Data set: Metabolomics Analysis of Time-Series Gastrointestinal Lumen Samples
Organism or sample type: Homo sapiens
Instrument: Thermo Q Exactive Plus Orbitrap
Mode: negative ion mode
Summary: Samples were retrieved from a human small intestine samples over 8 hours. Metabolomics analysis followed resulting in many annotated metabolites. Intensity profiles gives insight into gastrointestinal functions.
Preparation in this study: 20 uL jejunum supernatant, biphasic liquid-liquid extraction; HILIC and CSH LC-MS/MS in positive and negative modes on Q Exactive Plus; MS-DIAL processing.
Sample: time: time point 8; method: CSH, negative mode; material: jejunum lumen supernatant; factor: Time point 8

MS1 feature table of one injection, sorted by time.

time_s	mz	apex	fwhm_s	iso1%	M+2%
392	541.494	2.5e5	3	-	-
393	378.275	7.6e5	15	-	-
393	492.361	4.9e5	5	-	-
393	344.134	4.5e5	16	-	-
393	707.526	3.6e5	7	-	-
393	393.295	3.3e5	6	-	-
393	577.413	3.3e5	3	-	-
393	434.337	2.7e5	8	-	-
393	450.314	1.2e5	3	-	-
393	171.101	3.4e5	5	-	-
393	197.047	3.0e5	6	-	-
393	287.993	2.2e5	4	-	-
393	199.169	1.4e5	3	-	-
394	396.929	1.5e5	5	-	-
395	127.000	1.3e6	14	-	-
395	369.239	7.0e5	23	-	-
395	481.329	5.2e5	14	34	-
395	334.106	1.4e5	5	-	-
396	212.055	4.0e5	28	-	-
396	599.527	3.9e5	4	-	-
397	210.930	2.9e5	17	-	-
397	623.571	2.2e5	5	53	-
397	213.088	1.8e5	5	-	-
397	116.024	1.3e5	3	-	-
397	529.461	8.0e5	4	36	-
397	208.933	4.8e5	22	-	-
397	212.926	2.4e5	10	-	-
397	211.226	2.0e5	7	-	-
397	600.531	1.7e5	4	-	-
397	215.009	1.3e5	14	-	-
398	288.908	1.5e5	6	-	-
398	212.045	1.4e5	3	-	-
398	212.014	1.1e6	4	-	-
398	212.051	2.8e5	12	-	-
398	213.132	1.6e5	6	-	-
399	615.475	3.0e5	4	36	41
399	116.971	1.8e5	5	-	-
399	297.996	1.4e5	4	-	-
399	639.519	5.3e5	4	46	-
399	679.506	2.6e5	3	-	-
399	234.920	2.1e5	9	-	-
399	924.025	1.6e5	3	-	-
399	387.025	1.5e5	7	-	-
399	232.978	1.4e5	9	-	-
400	703.550	4.9e5	4	41	-
400	627.474	1.3e5	5	-	-
400	148.112	1.6e5	5	-	-
401	212.020	1.2e6	4	-	-
401	213.135	1.6e5	6	-	-
401	689.535	1.5e5	3	-	-
401	176.948	2.8e5	22	-	-
401	215.003	2.5e5	25	-	-
401	450.313	1.8e5	2	-	-
401	118.028	1.7e5	10	-	-
401	213.089	1.6e5	6	-	-
401	577.413	1.5e5	4	-	-
401	705.554	1.3e5	4	-	-
401	642.494	1.3e6	4	-	-
401	121.028	1.3e5	3	-	-
402	137.026	1.5e5	2	-	-
402	668.510	1.5e5	5	-	-
402	220.019	1.7e5	6	-	-
403	643.488	1.0e6	4	38	14
403	483.326	2.2e5	6	-	-
403	267.232	2.1e5	4	-	-
403	482.332	1.9e5	6	-	-
403	370.243	1.6e5	5	-	-
403	368.246	3.8e5	23	-	-
403	439.282	2.4e5	10	-	-
403	311.168	2.3e5	7	-	-
403	344.134	2.0e5	7	-	-
403	156.942	1.6e5	5	-	-
404	233.923	1.4e5	3	-	-
404	212.128	1.3e6	3	10	-
405	358.994	1.9e5	13	-	-
405	688.563	1.4e5	3	-	-
405	227.201	1.3e5	5	-	-
405	591.535	4.6e5	4	37	-
405	344.929	1.3e5	4	-	-
406	212.133	1.3e6	3	-	-
406	801.595	1.6e5	3	55	-
406	445.220	2.2e5	15	-	-
406	173.956	2.1e5	15	-	-
406	765.617	2.0e5	3	-	-
406	447.217	1.4e5	4	-	-
407	232.923	7.2e5	24	-	-
407	286.911	3.2e5	7	-	-
407	127.000	1.1e6	3	-	-
407	155.945	1.6e5	5	-	-
407	310.901	1.4e5	14	-	-
407	344.978	1.3e5	3	-	-
408	292.890	1.8e5	6	-	-
408	846.677	1.2e5	2	-	-
408	212.014	1.1e6	4	-	-
409	845.673	2.2e5	3	-	-
409	692.553	1.6e5	3	-	-
410	212.133	1.3e6	2	-	-
410	212.096	2.6e5	14	-	-
410	156.980	1.4e5	2	-	-
410	334.106	1.2e5	6	-	-
